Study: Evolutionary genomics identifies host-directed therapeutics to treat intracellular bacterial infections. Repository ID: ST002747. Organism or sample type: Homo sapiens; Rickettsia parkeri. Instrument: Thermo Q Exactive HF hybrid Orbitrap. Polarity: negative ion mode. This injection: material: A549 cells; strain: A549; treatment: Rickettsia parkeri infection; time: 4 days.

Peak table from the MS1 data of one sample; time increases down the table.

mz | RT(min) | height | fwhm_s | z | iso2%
809.5197 | 4.53 | 1.2e6 | 4 | - | -
301.7920 | 4.53 | 9.7e5 | 4 | - | -
409.3111 | 4.53 | 7.1e5 | 4 | 1 | -
753.5429 | 4.53 | 4.8e5 | 3 | - | -
1460.1258 | 4.53 | 4.0e5 | 2 | 1 | -
1560.0816 | 4.53 | 3.2e5 | 4 | 1 | -
280.2363 | 4.53 | 2.9e5 | 22 | - | -
310.2025 | 4.53 | 1.9e5 | 8 | - | -
766.5041 | 4.54 | 4.3e5 | 4 | - | -
836.5323 | 4.54 | 4.0e5 | 4 | - | -
841.5708 | 4.54 | 3.2e5 | 4 | - | -
1534.0608 | 4.54 | 2.6e5 | 2 | - | -
677.4781 | 4.54 | 2.5e5 | 4 | - | -
806.4983 | 4.54 | 2.3e5 | 6 | - | -
758.5388 | 4.54 | 2.2e5 | 4 | - | -
1522.0581 | 4.54 | 5.6e5 | 2 | 1 | 36
446.3762 | 4.54 | 4.1e5 | 3 | - | -
742.3058 | 4.54 | 4.0e5 | 3 | - | -
731.4885 | 4.54 | 3.2e5 | 9 | - | -
295.2276 | 4.55 | 2.0e5 | 16 | - | -
728.2894 | 4.56 | 4.6e5 | 3 | - | -
625.5056 | 4.56 | 2.6e5 | 23 | - | -
534.3028 | 4.56 | 9.7e5 | 3 | 1 | -
1548.0744 | 4.57 | 1.2e6 | 4 | 1 | 60
301.7864 | 4.57 | 6.7e5 | 4 | - | -
873.4626 | 4.57 | 2.9e5 | 4 | - | -
855.5381 | 4.57 | 2.1e5 | 5 | - | -
301.7965 | 4.59 | 6.0e5 | 3 | - | -
796.5161 | 4.59 | 3.6e5 | 5 | - | -
367.3580 | 4.59 | 3.2e5 | 11 | - | -
465.3321 | 4.59 | 3.2e5 | 5 | - | -
499.3801 | 4.59 | 2.3e5 | 3 | - | -
773.1467 | 4.59 | 2.3e5 | 4 | - | -
505.3973 | 4.59 | 2.2e5 | 8 | - | -
746.5183 | 4.59 | 1.1e6 | 2 | - | -
646.4542 | 4.59 | 8.6e5 | 7 | 1 | -
765.5392 | 4.59 | 7.3e5 | 8 | - | -
674.5138 | 4.59 | 5.9e5 | 4 | 1 | -
1452.0289 | 4.59 | 4.3e5 | 4 | 1 | -
750.3472 | 4.59 | 3.8e5 | 3 | - | -
793.5250 | 4.59 | 2.8e5 | 4 | - | -
763.5755 | 4.59 | 2.4e5 | 6 | - | -
1477.0483 | 4.60 | 6.7e5 | 4 | 1 | -
1466.0440 | 4.60 | 6.6e5 | 4 | 1 | 39
507.4784 | 4.60 | 4.1e5 | 4 | - | -
689.4958 | 4.60 | 3.8e5 | 9 | - | -
695.4667 | 4.60 | 2.9e5 | 10 | - | -
889.5643 | 4.60 | 2.5e5 | 4 | - | -
773.9345 | 4.60 | 2.2e5 | 5 | - | -
835.5492 | 4.61 | 3.6e5 | 7 | - | -
679.4934 | 4.61 | 3.6e5 | 4 | - | -
415.3580 | 4.61 | 2.9e5 | 3 | - | -
768.5201 | 4.61 | 2.6e5 | 4 | - | -
439.3797 | 4.61 | 2.2e5 | 4 | - | -
561.4198 | 4.62 | 2.4e5 | 2 | - | -
640.2373 | 4.62 | 2.1e5 | 3 | - | -
1065.2719 | 4.62 | 2.1e5 | 2 | - | -
309.1730 | 4.62 | 1.9e5 | 2 | - | -
897.5514 | 4.62 | 1.5e6 | 8 | 1 | 21
721.5509 | 4.62 | 8.2e5 | 3 | 1 | -
735.5673 | 4.63 | 1.1e6 | 4 | 1 | -
654.2525 | 4.63 | 4.8e5 | 3 | - | -
1515.0871 | 4.63 | 2.8e5 | 3 | - | -
819.5415 | 4.64 | 1.1e6 | 4 | 1 | -
739.5424 | 4.64 | 6.7e5 | 3 | - | -
671.4668 | 4.65 | 1.5e6 | 10 | 1 | -
873.5665 | 4.65 | 6.6e5 | 4 | - | -
417.3374 | 4.65 | 5.3e5 | 4 | - | -
761.5732 | 4.65 | 4.6e5 | 5 | - | -
634.4467 | 4.65 | 1.9e5 | 3 | - | -
637.5057 | 4.66 | 2.4e5 | 4 | - | -
1563.0480 | 4.67 | 1.1e6 | 4 | 1 | -
700.5291 | 4.67 | 3.1e5 | 4 | - | -
761.5346 | 4.68 | 8.3e5 | 5 | - | -
941.5386 | 4.68 | 4.0e5 | 5 | - | -
1479.0519 | 4.68 | 3.8e5 | 8 | - | -
850.5683 | 4.68 | 3.4e5 | 4 | - | -
297.1528 | 4.68 | 2.6e5 | 9 | - | -
655.4217 | 4.68 | 2.6e5 | 2 | - | -
708.4460 | 4.68 | 2.3e5 | 4 | - | -
688.4925 | 4.68 | 8.7e5 | 9 | - | -
1492.0586 | 4.68 | 6.0e5 | 6 | 1 | 45
672.4165 | 4.68 | 4.3e5 | 17 | - | -
625.5052 | 4.68 | 2.1e5 | 7 | - | -
267.2330 | 4.68 | 2.0e5 | 6 | - | -
746.5191 | 4.69 | 1.1e6 | 4 | - | -
679.5529 | 4.69 | 3.8e5 | 7 | - | -
1589.0648 | 4.70 | 9.2e5 | 5 | 1 | 52
854.2911 | 4.70 | 6.4e5 | 8 | 1 | -
404.2841 | 4.70 | 4.6e5 | 3 | - | -
582.2698 | 4.70 | 2.8e5 | 2 | - | -
733.5185 | 4.70 | 2.6e5 | 3 | - | -
721.4834 | 4.70 | 2.3e5 | 4 | - | -
301.7926 | 4.71 | 1.2e6 | 5 | - | -
552.4640 | 4.71 | 4.2e5 | 3 | - | -
673.4786 | 4.71 | 3.1e5 | 11 | - | -
316.1039 | 4.71 | 2.8e5 | 4 | - | -
760.4925 | 4.71 | 5.8e5 | 3 | 1 | -
566.4796 | 4.71 | 4.9e5 | 4 | - | -
730.5509 | 4.72 | 7.0e5 | 3 | 1 | -
484.3058 | 4.72 | 6.5e5 | 4 | 1 | -
1574.0982 | 4.72 | 3.9e5 | 3 | 1 | -
673.5286 | 4.72 | 3.8e5 | 3 | - | -
744.5204 | 4.72 | 3.2e5 | 6 | - | -
569.4542 | 4.72 | 2.8e5 | 3 | - | -
821.5455 | 4.72 | 2.6e5 | 3 | - | -
508.3750 | 4.72 | 2.5e5 | 5 | - | -
333.2802 | 4.73 | 2.3e5 | 3 | - | -
660.4620 | 4.74 | 1.3e6 | 4 | 1 | -
734.4996 | 4.74 | 7.6e5 | 4 | 1 | -
745.2798 | 4.74 | 4.2e5 | 2 | - | -
765.3583 | 4.74 | 3.1e5 | 6 | - | -
416.0222 | 4.74 | 2.4e5 | 3 | - | -
887.5056 | 4.74 | 2.1e5 | 4 | - | -
742.3054 | 4.75 | 7.8e5 | 4 | 1 | -
783.3755 | 4.75 | 3.1e5 | 6 | - | -
728.2895 | 4.76 | 8.8e5 | 3 | 1 | -
811.5344 | 4.76 | 7.8e5 | 5 | - | -
785.3495 | 4.76 | 3.8e5 | 2 | - | -
746.4996 | 4.76 | 3.2e5 | 2 | - | -
783.3322 | 4.76 | 3.0e5 | 2 | - | -
869.5566 | 4.76 | 2.9e5 | 4 | - | -
856.5337 | 4.76 | 2.6e5 | 2 | - | -
725.2906 | 4.76 | 2.4e5 | 3 | - | -
1518.0746 | 4.76 | 1.2e6 | 3 | 1 | 37
826.5699 | 4.76 | 1.0e6 | 3 | 1 | -
714.5069 | 4.76 | 9.9e5 | 4 | 1 | -
710.4777 | 4.76 | 9.1e5 | 3 | 1 | -
787.5507 | 4.76 | 6.5e5 | 4 | - | -
1565.0627 | 4.76 | 5.9e5 | 3 | 1 | -
1504.0585 | 4.76 | 5.3e5 | 2 | 1 | -
1591.0798 | 4.77 | 3.8e5 | 8 | 1 | -
740.3264 | 4.77 | 3.3e5 | 3 | - | -
754.3412 | 4.77 | 3.2e5 | 2 | - | -
726.3101 | 4.78 | 1.3e6 | 4 | 1 | -
712.2947 | 4.78 | 1.3e6 | 3 | 1 | -
768.3580 | 4.78 | 8.4e5 | 6 | 1 | -
508.3767 | 4.78 | 2.9e5 | 4 | - | -
381.3742 | 4.78 | 2.2e5 | 4 | - | -
782.3732 | 4.79 | 1.0e6 | 6 | - | -
1490.0438 | 4.79 | 9.3e5 | 3 | 1 | -
664.2734 | 4.79 | 7.0e5 | 4 | 1 | -
766.3405 | 4.79 | 5.7e5 | 4 | 1 | -
875.5583 | 4.79 | 5.2e5 | 8 | - | -
780.3573 | 4.79 | 5.0e5 | 6 | 1 | -
709.2947 | 4.79 | 4.4e5 | 4 | - | -
864.5620 | 4.79 | 1.4e6 | 10 | - | -
798.3680 | 4.79 | 5.3e5 | 5 | - | -
1523.0394 | 4.79 | 4.3e5 | 4 | - | -
736.5154 | 4.79 | 3.7e5 | 2 | - | -
228.0696 | 4.79 | 3.7e5 | 76 | - | -
782.4978 | 4.79 | 2.8e5 | 3 | - | -
295.2276 | 4.79 | 2.5e5 | 4 | - | -
967.5542 | 4.80 | 3.3e5 | 10 | 1 | -
1558.0248 | 4.80 | 2.0e5 | 2 | - | -
697.4818 | 4.81 | 2.3e5 | 10 | - | -
1522.0336 | 4.82 | 5.6e5 | 3 | - | -
221.3884 | 4.82 | 1.7e6 | 5 | 2 | -
221.3954 | 4.82 | 1.3e6 | 5 | 2 | -
221.6392 | 4.82 | 8.9e5 | 6 | - | -
221.6461 | 4.82 | 6.7e5 | 5 | - | -
862.5053 | 4.82 | 3.3e5 | 7 | - | -
865.5644 | 4.82 | 2.9e5 | 5 | - | -
886.0833 | 4.82 | 2.9e5 | 4 | - | -
223.0279 | 4.83 | 7.7e5 | 4 | - | -
886.0393 | 4.83 | 6.9e5 | 5 | 1 | -
784.3516 | 4.83 | 3.7e5 | 6 | - | -
566.4797 | 4.83 | 2.8e5 | 3 | - | -
721.5039 | 4.84 | 7.1e5 | 4 | 1 | -
236.1050 | 4.84 | 3.2e5 | 8 | - | -
313.0785 | 4.84 | 2.7e5 | 4 | - | -
715.5113 | 4.84 | 2.6e5 | 4 | - | -
761.5819 | 4.85 | 6.7e5 | 4 | - | -
239.0594 | 4.85 | 5.8e5 | 5 | - | -
722.5360 | 4.85 | 3.4e5 | 4 | - | -
883.5366 | 4.85 | 3.3e5 | 4 | - | -
267.2329 | 4.85 | 2.7e5 | 9 | - | -
878.2157 | 4.85 | 4.2e5 | 5 | - | -
277.2172 | 4.85 | 2.3e5 | 9 | - | -
337.3111 | 4.86 | 1.9e5 | 11 | - | -
1518.0695 | 4.87 | 4.3e5 | 6 | 1 | -
1079.2863 | 4.87 | 3.7e5 | 3 | - | -
1540.0581 | 4.87 | 3.4e5 | 3 | 1 | -
269.2123 | 4.87 | 2.9e5 | 8 | - | -
708.5203 | 4.87 | 2.5e5 | 3 | - | -
1093.3030 | 4.87 | 2.1e5 | 3 | - | -
280.2363 | 4.87 | 2.1e5 | 12 | - | -
764.3621 | 4.88 | 7.5e5 | 3 | - | -
596.4722 | 4.88 | 7.2e5 | 4 | 1 | -
813.5384 | 4.88 | 4.3e5 | 3 | - | -
419.3197 | 4.88 | 2.6e5 | 12 | - | -
1559.0522 | 4.88 | 2.4e5 | 3 | 1 | -
1492.0499 | 4.88 | 2.7e5 | 5 | - | -
1566.0719 | 4.88 | 2.7e5 | 7 | - | -
1572.0470 | 4.88 | 2.0e5 | 5 | 1 | -
1598.0638 | 4.88 | 2.0e5 | 2 | - | -
1509.0386 | 4.89 | 5.6e5 | 5 | 1 | 41
754.3412 | 4.89 | 3.2e5 | 3 | - | -
574.4150 | 4.89 | 2.4e5 | 3 | - | -
1479.0493 | 4.89 | 2.4e5 | 3 | - | -
434.3089 | 4.90 | 4.5e5 | 4 | - | -
465.3256 | 4.90 | 2.9e5 | 9 | - | -
508.3755 | 4.90 | 2.7e5 | 7 | - | -
1535.0531 | 4.90 | 2.6e5 | 5 | 1 | 87
241.2170 | 4.90 | 1.9e5 | 12 | - | -
740.3259 | 4.90 | 4.5e5 | 3 | - | -
653.5368 | 4.90 | 4.4e5 | 24 | - | -
754.2972 | 4.90 | 2.7e5 | 6 | - | -
753.3205 | 4.90 | 2.2e5 | 3 | - | -
658.4003 | 4.90 | 2.1e5 | 5 | - | -
674.3343 | 4.91 | 6.4e5 | 4 | - | -
1516.0600 | 4.91 | 6.0e5 | 10 | 1 | -
770.3369 | 4.91 | 5.9e5 | 4 | 1 | -
1522.0364 | 4.91 | 5.9e5 | 4 | 1 | 43
782.4972 | 4.91 | 4.9e5 | 5 | - | -
1548.0500 | 4.91 | 4.4e5 | 8 | 1 | 48
764.5318 | 4.91 | 3.2e5 | 5 | - | -
673.4182 | 4.91 | 2.6e5 | 11 | - | -
256.0830 | 4.91 | 2.5e5 | 7 | - | -
756.3211 | 4.92 | 6.8e5 | 4 | 1 | -
387.2752 | 4.92 | 3.9e5 | 18 | - | -
292.1919 | 4.92 | 3.0e5 | 55 | - | -
625.5061 | 4.92 | 1.9e5 | 3 | - | -
491.3389 | 4.93 | 1.9e5 | 4 | - | -
269.2486 | 4.93 | 1.9e5 | 11 | - | -
637.5047 | 4.93 | 1.9e5 | 8 | - | -
816.5683 | 4.94 | 1.4e6 | 9 | 1 | -
813.5703 | 4.94 | 5.6e5 | 4 | - | -
851.5663 | 4.94 | 4.3e5 | 9 | - | -
746.5359 | 4.94 | 3.5e5 | 4 | - | -
1068.6693 | 4.94 | 3.5e5 | 4 | 1 | -
652.5250 | 4.94 | 2.1e5 | 6 | - | -
786.4869 | 4.94 | 1.9e5 | 3 | - | -
1082.6857 | 4.95 | 9.5e5 | 4 | 1 | 25
1542.0744 | 4.95 | 4.1e5 | 5 | - | -
696.2994 | 4.95 | 2.0e5 | 2 | - | -
854.2912 | 4.96 | 3.6e5 | 3 | - | -
752.3257 | 4.96 | 2.5e5 | 3 | - | -
738.3097 | 4.96 | 2.4e5 | 4 | - | -
748.5525 | 4.97 | 8.1e5 | 3 | - | -
712.2952 | 4.97 | 3.0e5 | 3 | - | -
726.3102 | 4.98 | 3.5e5 | 3 | - | -
508.3495 | 4.98 | 2.9e5 | 7 | - | -
745.5009 | 4.98 | 2.9e5 | 4 | - | -
1543.0772 | 4.99 | 3.7e5 | 5 | 1 | -
744.4965 | 4.99 | 3.4e5 | 4 | - | -
1575.0670 | 4.99 | 2.6e5 | 3 | 1 | -
664.2726 | 4.99 | 2.5e5 | 2 | - | -
1592.0841 | 4.99 | 2.1e5 | 4 | - | -
797.5438 | 4.99 | 1.0e6 | 8 | - | -
808.5123 | 4.99 | 4.1e5 | 8 | - | -
759.5311 | 4.99 | 3.8e5 | 4 | - | -
694.5059 | 4.99 | 3.1e5 | 4 | - | -
1504.0590 | 4.99 | 2.2e5 | 9 | - | -
680.4877 | 4.99 | 2.0e5 | 3 | - | -
740.5233 | 5.00 | 2.6e5 | 8 | - | -
858.3713 | 5.00 | 2.3e5 | 3 | - | -
785.5497 | 5.00 | 2.1e5 | 3 | - | -
758.5351 | 5.01 | 3.1e5 | 3 | - | -
772.5486 | 5.01 | 2.3e5 | 4 | - | -
732.4837 | 5.01 | 2.2e5 | 10 | - | -
734.5350 | 5.02 | 7.6e5 | 8 | - | -
798.5280 | 5.02 | 7.4e5 | 4 | - | -
851.5838 | 5.02 | 7.1e5 | 4 | - | -
1463.0805 | 5.02 | 3.5e5 | 5 | - | -
1489.0950 | 5.02 | 6.5e5 | 3 | 1 | 79
868.4929 | 5.02 | 3.6e5 | 4 | 1 | -
724.4949 | 5.02 | 2.7e5 | 3 | - | -
679.5519 | 5.03 | 3.1e5 | 13 | - | -
843.5852 | 5.04 | 3.1e5 | 5 | - | -
925.5818 | 5.04 | 2.5e5 | 6 | - | -
1447.1212 | 5.05 | 6.8e5 | 4 | 1 | -
1447.6146 | 5.05 | 2.5e5 | 4 | 2 | -
735.5386 | 5.05 | 3.2e5 | 9 | - | -
745.5265 | 5.05 | 3.2e5 | 4 | - | -
1464.6519 | 5.05 | 2.4e5 | 3 | - | -
694.4825 | 5.06 | 6.8e5 | 5 | 1 | -
618.2872 | 5.06 | 5.3e5 | 4 | 1 | -
761.9633 | 5.06 | 2.5e5 | 3 | - | -
747.9352 | 5.06 | 2.1e5 | 2 | - | -
1564.1160 | 5.07 | 4.2e5 | 3 | - | -
1566.1244 | 5.07 | 3.2e5 | 2 | - | -
681.5671 | 5.07 | 2.0e5 | 13 | - | -
269.2119 | 5.07 | 3.1e5 | 2 | - | -
1590.1311 | 5.08 | 7.9e5 | 3 | 1 | -
1503.1085 | 5.08 | 2.8e5 | 5 | - | -
1565.1216 | 5.09 | 4.5e5 | 4 | - | -
842.5835 | 5.09 | 4.2e5 | 8 | - | -
358.1508 | 5.10 | 8.5e5 | 2 | - | -
445.3537 | 5.10 | 6.9e5 | 3 | - | -
774.5657 | 5.10 | 6.9e5 | 2 | - | -
433.3351 | 5.10 | 4.6e5 | 2 | - | -
1468.1165 | 5.10 | 3.9e5 | 2 | - | -
310.2020 | 5.10 | 3.1e5 | 8 | - | -
353.2000 | 5.13 | 1.5e6 | 3 | - | -
353.3424 | 5.20 | 1.1e6 | 4 | - | -
775.5514 | 5.20 | 1.0e6 | 3 | - | -
379.3581 | 5.21 | 6.9e5 | 3 | - | -
888.6492 | 5.23 | 1.4e6 | 4 | - | -
880.2031 | 5.23 | 1.2e6 | 3 | - | -
895.0225 | 5.23 | 1.3e6 | 2 | - | -
881.1933 | 5.23 | 6.2e5 | 4 | - | -
823.5610 | 5.25 | 5.6e5 | 6 | - | -
551.4798 | 5.25 | 9.7e5 | 5 | - | -
309.2798 | 5.25 | 4.8e5 | 6 | - | -
544.4503 | 5.25 | 4.4e5 | 4 | - | -
850.5953 | 5.26 | 3.8e5 | 4 | - | -
571.4693 | 5.27 | 1.1e6 | 4 | 1 | -
668.2676 | 5.27 | 6.1e5 | 2 | - | -
760.5493 | 5.27 | 4.0e5 | 3 | - | -
800.5674 | 5.28 | 1.4e6 | 1 | - | -
830.3403 | 5.28 | 1.3e6 | 4 | 1 | -
713.4961 | 5.28 | 7.7e5 | 5 | - | -
508.4733 | 5.28 | 7.1e5 | 4 | - | -
743.5439 | 5.28 | 5.7e5 | 7 | - | -
685.2583 | 5.28 | 5.7e5 | 4 | - | -
416.3097 | 5.28 | 3.8e5 | 2 | - | -
233.1543 | 5.28 | 2.8e5 | 14 | - | -
689.5605 | 5.29 | 3.9e5 | 3 | - | -
387.2753 | 5.29 | 2.8e5 | 2 | - | -
1534.1048 | 5.29 | 1.5e6 | 6 | 1 | -
309.1734 | 5.29 | 3.9e5 | 4 | - | -
746.5815 | 5.29 | 3.5e5 | 2 | - | -
1531.1076 | 5.29 | 3.5e5 | 5 | 1 | -
493.3593 | 5.29 | 2.2e5 | 3 | - | -
312.1717 | 5.30 | 2.3e5 | 4 | - | -
301.7898 | 5.31 | 1.5e6 | 8 | - | -
836.5441 | 5.31 | 1.2e6 | 4 | 1 | -
742.5393 | 5.31 | 1.0e6 | 9 | - | -
339.1996 | 5.31 | 6.2e5 | 7 | - | -
750.5091 | 5.31 | 4.5e5 | 3 | - | -
940.6005 | 5.31 | 4.5e5 | 4 | - | -
1479.0591 | 5.31 | 4.5e5 | 6 | - | -
1452.0414 | 5.31 | 4.1e5 | 4 | 1 | -
401.2907 | 5.31 | 4.0e5 | 38 | - | -
861.5513 | 5.31 | 3.8e5 | 5 | - | -
718.5308 | 5.31 | 3.6e5 | 4 | - | -
697.5019 | 5.31 | 3.4e5 | 6 | - | -
1537.1139 | 5.31 | 3.2e5 | 4 | - | -
549.5253 | 5.31 | 2.6e5 | 3 | - | -
301.7957 | 5.32 | 1.1e6 | 3 | - | -
670.4829 | 5.32 | 1.0e6 | 4 | 1 | -
824.5447 | 5.32 | 8.4e5 | 4 | 1 | -
698.5578 | 5.32 | 7.0e5 | 4 | - | -
432.3148 | 5.32 | 4.4e5 | 4 | - | -
1495.1413 | 5.32 | 4.2e5 | 3 | - | -
736.5364 | 5.32 | 2.9e5 | 4 | - | -
796.5507 | 5.32 | 6.0e5 | 5 | 1 | -
912.5197 | 5.32 | 4.1e5 | 4 | 1 | -
811.3637 | 5.32 | 4.0e5 | 3 | - | -
790.9694 | 5.32 | 2.9e5 | 3 | - | -
439.3065 | 5.32 | 2.8e5 | 34 | - | -
727.5249 | 5.32 | 1.9e5 | 3 | - | -
311.1686 | 5.33 | 1.1e6 | 5 | - | -
939.5974 | 5.33 | 6.7e5 | 4 | - | -
862.5578 | 5.33 | 4.6e5 | 5 | - | -
793.5349 | 5.33 | 3.6e5 | 5 | - | -
726.5100 | 5.33 | 3.6e5 | 5 | - | -
301.7857 | 5.34 | 9.1e5 | 3 | - | -
1505.0883 | 5.34 | 3.4e5 | 3 | - | -
813.3805 | 5.34 | 3.1e5 | 2 | - | -
820.5895 | 5.34 | 2.6e5 | 8 | - | -
744.5644 | 5.34 | 1.4e6 | 4 | 1 | -
570.4658 | 5.34 | 9.7e5 | 4 | - | -
1536.1115 | 5.34 | 6.6e5 | 6 | - | -
764.5454 | 5.34 | 6.6e5 | 4 | - | -
582.5014 | 5.34 | 4.6e5 | 4 | - | -
572.4629 | 5.34 | 2.7e5 | 2 | - | -
848.5814 | 5.35 | 7.3e5 | 4 | 1 | -
834.5663 | 5.35 | 3.5e5 | 4 | - | -
1596.1122 | 5.35 | 2.9e5 | 3 | - | -
365.3422 | 5.35 | 2.7e5 | 32 | - | -
773.3114 | 5.35 | 2.3e5 | 3 | - | -
577.4953 | 5.36 | 1.3e6 | 4 | 1 | -
534.4893 | 5.36 | 1.1e6 | 4 | 1 | -
756.3205 | 5.36 | 7.5e5 | 3 | - | -
1520.0859 | 5.36 | 6.5e5 | 3 | 1 | -
794.3728 | 5.36 | 4.2e5 | 6 | - | -
784.5515 | 5.36 | 4.2e5 | 5 | - | -
648.4824 | 5.36 | 3.5e5 | 4 | - | -
239.0593 | 5.36 | 2.3e5 | 3 | - | -
770.3359 | 5.37 | 1.0e6 | 4 | 1 | -
796.3879 | 5.37 | 6.2e5 | 5 | 1 | -
810.4032 | 5.37 | 6.0e5 | 5 | 1 | -
762.5634 | 5.37 | 4.8e5 | 4 | - | -
808.3885 | 5.37 | 3.7e5 | 5 | 1 | -
597.4853 | 5.37 | 1.7e6 | 4 | 1 | -
306.2519 | 5.37 | 3.2e5 | 33 | - | -
753.3215 | 5.37 | 2.9e5 | 3 | - | -
416.0219 | 5.37 | 2.4e5 | 3 | - | -
1560.1206 | 5.38 | 7.9e5 | 5 | 1 | 51
798.5659 | 5.38 | 6.1e5 | 5 | - | -
1446.0538 | 5.38 | 5.5e5 | 4 | 1 | -
313.0783 | 5.38 | 3.7e5 | 4 | - | -
691.5011 | 5.38 | 3.0e5 | 4 | - | -
835.5703 | 5.38 | 2.9e5 | 5 | - | -
761.5845 | 5.38 | 2.9e5 | 6 | - | -
269.2484 | 5.38 | 2.1e5 | 5 | - | -
225.3967 | 5.38 | 2.0e5 | 4 | - | -
1574.1355 | 5.39 | 1.1e6 | 6 | 1 | 52
